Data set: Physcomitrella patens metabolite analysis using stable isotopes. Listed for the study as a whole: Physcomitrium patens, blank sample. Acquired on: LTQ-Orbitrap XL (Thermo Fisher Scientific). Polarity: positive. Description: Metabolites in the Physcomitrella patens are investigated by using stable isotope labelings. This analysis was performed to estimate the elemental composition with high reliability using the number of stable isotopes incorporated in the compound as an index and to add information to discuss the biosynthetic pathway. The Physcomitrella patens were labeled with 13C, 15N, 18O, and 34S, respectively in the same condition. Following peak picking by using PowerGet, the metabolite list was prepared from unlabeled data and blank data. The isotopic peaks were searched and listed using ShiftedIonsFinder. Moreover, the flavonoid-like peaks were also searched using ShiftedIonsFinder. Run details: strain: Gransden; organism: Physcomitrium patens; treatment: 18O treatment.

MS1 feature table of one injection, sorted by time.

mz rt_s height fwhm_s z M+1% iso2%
704.229 1297 4.9e5 18 1 28 -
232.118 1297 4.2e5 9 - - -
207.138 1297 3.1e5 9 - - -
797.286 1297 2.5e5 9 1 41 73
145.101 1297 1.6e5 7 - - -
583.187 1297 1.5e5 9 - - -
388.160 1298 5.5e5 14 1 20 -
1044.320 1298 2.0e5 16 - - -
821.198 1298 1.9e5 11 1 34 26
555.135 1300 7.5e5 13 1 29 18
231.050 1300 7.1e5 14 1 12 8
362.207 1300 6.4e5 9 1 17 -
515.124 1300 6.3e5 13 1 18 16
727.156 1300 6.1e5 11 1 31 28
307.081 1300 5.8e5 13 1 16 8
249.061 1300 5.7e5 16 1 13 14
1369.389 1300 5.7e5 13 1 80 60
213.039 1300 4.9e5 13 - - -
357.082 1300 4.5e5 13 1 17 9
364.212 1300 3.8e5 7 1 24 -
290.087 1300 3.7e5 14 1 12 -
203.070 1300 2.5e5 13 - - -
339.071 1300 2.5e5 13 - - -
185.060 1300 2.3e5 14 - - -
425.072 1300 2.3e5 13 1 22 -
667.187 1300 2.2e5 14 1 48 19
709.146 1300 2.1e5 11 1 40 -
608.182 1300 1.5e5 9 - - -
344.254 1300 1.4e5 9 - - -
883.205 1300 1.4e5 14 2 99 -
189.039 1300 1.3e5 14 - - -
402.140 1300 1.2e5 13 - - -
519.114 1300 1.2e5 11 - - -
537.124 1302 3.6e5 13 1 29 -
127.039 1302 3.0e5 14 - - -
703.228 1304 7.1e5 18 - - -
276.144 1304 6.7e5 11 1 12 -
361.126 1304 3.9e5 18 - - -
738.280 1304 2.6e5 11 1 31 90
742.289 1304 1.8e5 12 1 38 81
543.280 1304 1.8e5 9 1 27 53
220.082 1304 1.4e5 11 - - -
365.084 1304 1.2e5 20 - - -
229.118 1306 4.4e5 9 - - -
774.773 1306 3.8e5 9 2 76 -
418.134 1306 3.6e5 21 1 19 7
381.058 1306 3.5e5 21 1 16 -
332.197 1306 3.0e5 7 - - -
776.777 1306 2.8e5 9 2 53 -
773.771 1306 2.2e5 7 2 91 -
210.149 1306 2.2e5 7 - - -
193.122 1306 1.9e5 7 - - -
357.215 1306 1.5e5 9 2 48 -
712.157 1306 1.4e5 16 2 77 -
945.320 1306 1.3e5 5 2 147 -
1116.869 1306 1.2e5 7 - - -
434.682 1308 8.2e5 9 2 35 -
603.726 1308 4.6e5 10 2 68 -
604.728 1308 4.2e5 7 2 70 -
602.723 1308 4.1e5 7 2 58 -
862.344 1308 1.5e5 9 1 40 108
866.353 1308 1.5e5 9 - - -
739.117 1308 1.4e5 12 1 32 -
549.697 1308 1.2e5 18 2 79 -
438.048 1309 1.6e5 18 - - -
830.280 1311 2.4e5 19 1 43 97
834.289 1311 1.8e5 19 1 45 49
551.701 1311 1.2e5 16 2 48 -
550.699 1313 1.6e5 14 - - -
828.276 1313 1.4e5 19 1 42 -
170.118 1314 4.6e5 10 1 11 -
233.186 1314 1.2e5 12 - - -
379.651 1316 3.3e5 21 2 37 -
380.654 1316 2.8e5 17 2 34 -
441.187 1316 2.2e5 9 1 18 12
401.144 1316 1.9e5 11 - - -
378.649 1318 3.7e5 19 2 43 -
212.118 1318 2.5e5 9 1 14 -
436.181 1318 2.0e5 9 1 20 -
381.656 1318 1.9e5 21 1 25 -
669.266 1318 1.7e5 14 1 31 77
344.254 1318 1.3e5 7 - - -
161.117 1320 5.9e5 15 1 7 11
768.293 1320 1.9e5 13 1 34 38
549.202 1320 1.7e5 8 - - -
345.155 1320 1.4e5 16 - - -
648.207 1320 1.4e5 9 - - -
404.218 1321 2.6e5 9 - - -
646.203 1321 2.3e5 9 - - -
649.251 1323 2.1e5 9 1 40 -
210.149 1323 1.9e5 7 - - -
144.048 1323 1.5e5 22 - - -
264.033 1323 1.3e5 13 - - -
313.155 1323 1.3e5 7 - - -
193.122 1323 1.3e5 7 - - -
430.206 1323 1.2e5 13 - - -
147.138 1325 5.8e5 9 - - -
454.229 1325 2.8e5 9 1 22 16
463.091 1325 2.0e5 13 1 20 27
484.204 1325 2.0e5 9 - - -
657.225 1325 1.8e5 9 1 33 19
232.118 1325 1.8e5 9 - - -
374.182 1325 1.6e5 9 - - -
447.127 1325 1.4e5 11 - - -
314.161 1325 1.3e5 9 - - -
1031.425 1325 1.3e5 7 1 48 76
143.107 1327 3.9e5 16 1 8 -
355.140 1327 3.2e5 9 1 17 -
460.173 1327 2.9e5 9 - - -
462.177 1327 2.4e5 9 1 28 23
1017.448 1327 1.7e5 9 1 37 93
1021.456 1327 1.7e5 9 1 39 65
395.170 1327 1.2e5 7 - - -
149.143 1329 6.7e5 7 1 7 -
744.294 1329 4.2e5 11 1 39 81
583.280 1329 2.1e5 19 - - -
373.653 1329 1.9e5 11 - - -
653.273 1331 7.3e5 15 1 34 81
579.272 1331 6.8e5 17 1 28 71
651.268 1331 5.6e5 16 1 38 -
657.281 1331 4.5e5 16 1 32 37
577.267 1331 3.5e5 17 1 38 -
129.128 1331 2.8e5 20 - - -
372.651 1331 2.7e5 11 - - -
748.303 1331 2.4e5 11 1 31 23
374.655 1331 1.5e5 11 1 37 -
111.117 1333 1.2e5 20 - - -
212.166 1336 6.0e5 7 - - -
449.113 1336 2.4e5 33 - - -
403.162 1336 2.0e5 7 - - -
395.203 1336 1.6e5 24 - - -
817.363 1338 1.7e5 14 1 25 31
395.181 1338 1.4e5 24 1 21 46
815.358 1338 1.2e5 24 1 43 -
811.418 1340 4.5e5 13 1 62 16
377.190 1340 2.0e5 11 - - -
397.206 1340 1.3e5 13 - - -
377.195 1340 1.3e5 13 - - -
791.407 1340 1.2e5 11 - - -
341.161 1341 4.5e5 11 1 16 8
470.226 1341 4.2e5 14 1 21 54
1202.597 1341 3.7e5 9 1 58 72
315.182 1341 2.8e5 11 1 12 -
343.165 1341 2.6e5 11 1 17 -
187.061 1341 2.5e5 13 - - -
433.149 1341 2.2e5 16 1 25 46
1200.593 1341 1.8e5 11 1 57 -
417.175 1341 1.6e5 16 1 17 -
237.150 1341 1.6e5 11 - - -
809.312 1341 1.5e5 11 1 38 94
317.186 1341 1.4e5 11 - - -
213.040 1341 1.3e5 11 - - -
645.252 1341 1.2e5 9 - - -
866.416 1341 1.2e5 11 1 35 57
635.274 1343 5.1e5 22 1 38 97
639.283 1343 3.7e5 22 1 31 71
643.248 1343 1.8e5 9 - - -
333.192 1343 1.7e5 41 1 18 -
845.303 1343 1.2e5 16 - - -
432.152 1343 1.2e5 13 - - -
388.225 1345 1.5e5 7 - - -
451.117 1347 1.2e5 22 - - -
364.225 1351 3.9e5 10 1 20 -
724.311 1351 2.4e5 19 1 36 76
722.307 1351 1.8e5 21 1 42 -
728.320 1351 1.5e5 12 1 30 39
483.225 1353 1.8e5 10 - - -
353.206 1353 1.5e5 69 - - -
491.203 1353 1.2e5 11 - - -
438.199 1355 4.9e5 10 1 21 24
403.162 1355 4.8e5 10 1 19 22
607.268 1355 3.6e5 8 1 29 88
605.263 1355 2.5e5 8 1 45 -
611.276 1355 1.8e5 8 - - -
311.125 1355 1.7e5 10 - - -
421.172 1355 1.6e5 10 - - -
410.204 1357 6.4e5 11 - - -
145.123 1357 5.1e5 9 - - -
438.235 1357 3.1e5 11 - - -
266.104 1357 2.1e5 11 - - -
141.092 1357 1.4e5 9 - - -
475.220 1358 4.1e5 9 1 29 67
787.363 1358 1.8e5 13 1 55 -
804.390 1358 1.3e5 15 1 40 -
249.062 1360 8.2e5 11 1 11 16
445.173 1360 3.9e5 11 1 20 96
449.181 1360 1.7e5 11 - - -
841.363 1360 1.3e5 7 - - -
105.019 1360 1.2e5 9 - - -
129.128 1362 3.8e5 9 - - -
460.174 1362 2.8e5 9 1 20 91
346.214 1362 1.2e5 9 - - -
395.202 1366 1.3e5 17 - - -
342.156 1368 4.2e5 10 1 16 -
404.156 1368 3.7e5 8 - - -
387.214 1368 1.6e5 10 - - -
337.093 1368 1.3e5 8 - - -
349.150 1370 7.8e5 10 1 16 5
331.139 1370 2.1e5 10 - - -
203.122 1370 1.5e5 8 - - -
778.373 1370 1.2e5 6 - - -
635.273 1372 6.7e5 13 1 39 96
639.281 1372 5.5e5 13 1 32 60
591.266 1372 2.6e5 9 1 31 -
290.160 1372 2.6e5 10 - - -
429.213 1372 1.8e5 9 - - -
404.182 1374 5.0e5 9 1 20 -
406.186 1374 3.4e5 9 1 20 -
787.362 1374 2.7e5 11 1 37 72
579.271 1374 1.9e5 13 1 29 57
759.330 1374 1.6e5 7 1 29 -
776.356 1374 1.4e5 8 - - -
802.371 1375 8.0e5 9 1 43 25
431.132 1375 3.4e5 9 1 20 -
415.158 1375 2.2e5 11 - - -
109.101 1375 1.5e5 12 - - -
424.218 1375 1.3e5 9 - - -
440.182 1375 1.2e5 12 - - -
796.351 1375 1.2e5 7 - - -
357.155 1377 3.7e5 9 - - -
468.208 1377 3.6e5 10 1 25 -
447.095 1377 2.6e5 10 1 16 -
127.112 1377 2.0e5 14 - - -
453.208 1377 1.5e5 9 - - -
442.186 1377 1.4e5 7 - - -
787.323 1377 1.4e5 7 - - -
377.144 1379 3.0e5 8 - - -
750.323 1379 2.3e5 8 1 37 93
395.155 1379 1.8e5 8 - - -
754.332 1379 1.6e5 7 1 30 51
412.181 1379 1.6e5 12 - - -
748.319 1379 1.5e5 7 - - -
393.163 1379 1.2e5 8 - - -
360.206 1380 2.0e5 7 - - -
360.249 1380 2.0e5 7 - - -
722.303 1380 1.8e5 8 1 43 -
667.261 1380 1.3e5 13 1 42 -
395.134 1382 4.4e5 9 1 16 -
430.171 1382 2.7e5 9 - - -
669.266 1382 2.2e5 13 1 29 86
724.308 1382 2.1e5 8 1 44 99
413.144 1382 1.9e5 9 - - -
728.316 1382 1.2e5 8 1 32 69
623.254 1384 2.9e5 7 - - -
522.756 1384 2.2e5 9 - - -
360.216 1384 2.0e5 13 - - -
392.218 1384 1.4e5 9 - - -
377.123 1384 1.4e5 9 - - -
440.213 1385 2.1e5 41 1 22 37
436.211 1387 3.2e5 7 1 19 -
537.279 1387 2.4e5 8 1 17 55
535.275 1387 1.8e5 8 - - -
802.371 1389 7.5e5 8 1 34 26
375.165 1389 7.3e5 8 1 21 8
553.286 1389 5.2e5 10 1 23 99
541.265 1389 3.9e5 10 1 27 49
557.294 1389 3.2e5 10 1 24 47
523.254 1389 2.2e5 25 1 28 49
127.112 1389 2.1e5 10 - - -
275.201 1389 1.9e5 21 - - -
815.355 1389 1.7e5 8 1 35 52
789.364 1389 1.5e5 10 1 47 -
109.101 1389 1.2e5 8 - - -
357.154 1390 4.2e5 8 1 21 -
393.168 1390 2.8e5 8 - - -
393.183 1390 1.8e5 7 - - -
393.188 1390 1.3e5 10 - - -
393.163 1390 1.3e5 8 - - -
825.339 1390 1.2e5 8 - - -
183.189 1392 6.1e5 11 - - -
428.360 1394 7.3e5 9 1 22 -
101.107 1394 3.6e5 9 - - -
184.183 1394 3.4e5 11 1 13 -
787.361 1394 2.1e5 14 - - -
473.202 1394 1.9e5 9 - - -
765.359 1396 2.7e5 9 1 35 32
189.127 1396 2.6e5 11 - - -
207.138 1396 2.4e5 11 - - -
225.149 1396 2.1e5 11 - - -
183.196 1396 2.0e5 7 - - -
227.153 1396 1.7e5 11 - - -
412.218 1396 1.6e5 9 - - -
417.176 1396 1.5e5 11 - - -
183.195 1396 1.4e5 9 - - -
183.172 1396 1.3e5 9 - - -
209.142 1396 1.2e5 13 - - -
249.061 1398 4.5e5 11 - - -
791.380 1398 2.7e5 8 - - -
414.222 1398 1.4e5 10 - - -
1198.302 1398 1.4e5 13 - - -
129.127 1398 1.3e5 11 - - -
1197.901 1398 1.2e5 8 1 69 -
1119.064 1400 8.2e5 13 1 44 -
1194.502 1400 4.5e5 8 1 57 -
1194.702 1400 3.8e5 9 1 33 -
1193.900 1400 3.3e5 9 1 85 30
1193.499 1400 2.4e5 6 - - -
1193.699 1400 1.9e5 11 - - -
1198.103 1400 1.7e5 9 1 62 -
1197.503 1400 1.6e5 17 1 65 -
1182.492 1400 1.3e5 6 - - -
827.356 1400 1.2e5 8 - - -
1197.702 1400 1.2e5 13 1 108 109
829.359 1400 1.2e5 8 - - -
417.164 1401 8.1e5 11 1 23 10
1118.263 1401 7.6e5 13 1 96 30
433.171 1401 7.2e5 11 1 20 -
450.197 1401 4.4e5 9 - - -
435.175 1401 4.3e5 11 1 20 16
1114.263 1401 4.0e5 11 - - -
404.182 1401 4.0e5 9 1 22 -
1194.302 1401 3.7e5 9 1 56 29
1201.898 1401 3.4e5 9 1 56 -
397.150 1401 3.3e5 9 1 26 21
1202.098 1401 3.2e5 7 1 64 -
1194.100 1401 3.1e5 14 1 103 -
1202.298 1401 3.1e5 7 1 46 16
143.118 1401 3.0e5 11 - - -
452.201 1401 2.7e5 9 - - -
406.186 1401 2.4e5 9 - - -
1393.329 1401 2.1e5 14 2 254 -
1393.078 1401 1.9e5 11 2 176 -
1199.302 1401 1.8e5 9 1 71 84
379.139 1401 1.4e5 9 - - -
384.202 1401 1.3e5 13 - - -
623.260 1403 3.5e5 9 1 32 92
1201.698 1403 2.9e5 11 1 89 -
621.256 1403 2.7e5 11 1 39 -
627.269 1403 2.6e5 11 1 33 51
1199.500 1403 1.8e5 12 1 106 106
1199.901 1403 1.7e5 9 1 56 -
405.176 1405 5.1e5 37 - - -
1104.456 1405 3.1e5 8 1 72 19
1104.657 1405 3.0e5 8 1 34 -
127.112 1405 2.3e5 12 - - -
407.180 1405 2.2e5 34 - - -
1200.101 1405 1.9e5 12 - - -
1112.062 1405 1.5e5 13 - - -
455.191 1407 4.8e5 10 1 20 51
1104.857 1407 2.7e5 10 1 43 -
617.260 1407 2.2e5 10 1 35 70
1104.056 1407 2.2e5 10 1 97 -
1100.256 1407 2.2e5 11 - - -
1104.256 1407 2.0e5 10 1 81 44
464.205 1407 1.7e5 6 - - -
1197.103 1407 1.7e5 10 - - -
1210.507 1407 1.4e5 10 1 40 -
1196.702 1407 1.3e5 17 - - -
194.081 1407 1.3e5 10 - - -
1100.456 1408 5.6e5 10 - - -
492.317 1408 2.7e5 8 - - -
637.295 1408 2.2e5 8 - - -
638.265 1408 1.8e5 8 - - -
1112.263 1408 1.7e5 8 1 28 -
641.257 1408 1.6e5 9 - - -
423.186 1408 1.4e5 39 - - -
1196.902 1408 1.3e5 14 - - -
209.154 1408 1.2e5 11 - - -
1376.070 1408 1.2e5 9 - - -
1274.548 1408 1.2e5 8 - - -
320.144 1410 7.6e5 8 2 31 -
321.146 1410 6.7e5 8 2 24 -
191.143 1410 2.7e5 8 - - -
637.256 1410 2.6e5 6 - - -
639.297 1410 2.4e5 9 - - -
1045.476 1410 2.1e5 9 1 53 102
325.103 1410 2.0e5 9 - - -
641.262 1410 2.0e5 8 - - -
1049.484 1410 1.7e5 6 - - -
1275.550 1410 1.6e5 8 - - -
198.371 1410 1.5e5 9 - - -
722.303 1410 1.4e5 8 - - -
327.107 1410 1.4e5 9 - - -
471.186 1410 1.2e5 8 - - -
1271.540 1410 1.2e5 9 - - -
188.625 1410 1.2e5 30 - - -
188.636 1410 1.2e5 28 - - -
443.201 1411 2.8e5 9 1 20 -
182.201 1411 1.3e5 8 - - -
426.369 1413 7.4e5 8 1 28 -
441.197 1413 5.0e5 8 - - -
182.194 1414 5.6e5 11 1 17 -
182.183 1414 3.7e5 6 - - -
182.197 1414 3.0e5 8 - - -
182.199 1414 2.9e5 6 - - -
379.190 1414 1.7e5 8 - - -
356.170 1416 2.7e5 17 - - -
358.175 1416 1.7e5 17 - - -
1182.694 1416 1.2e5 22 - - -
1182.893 1416 1.2e5 8 - - -
431.155 1418 4.4e5 20 1 23 -
466.192 1418 4.1e5 8 1 17 -
354.176 1418 3.1e5 8 - - -
356.180 1418 1.5e5 8 - - -
353.316 1418 1.5e5 11 - - -
1182.493 1418 1.2e5 9 - - -
449.166 1419 3.5e5 8 - - -
475.217 1419 3.3e5 10 1 30 93
535.275 1419 2.8e5 6 1 28 82
492.244 1419 2.0e5 10 - - -
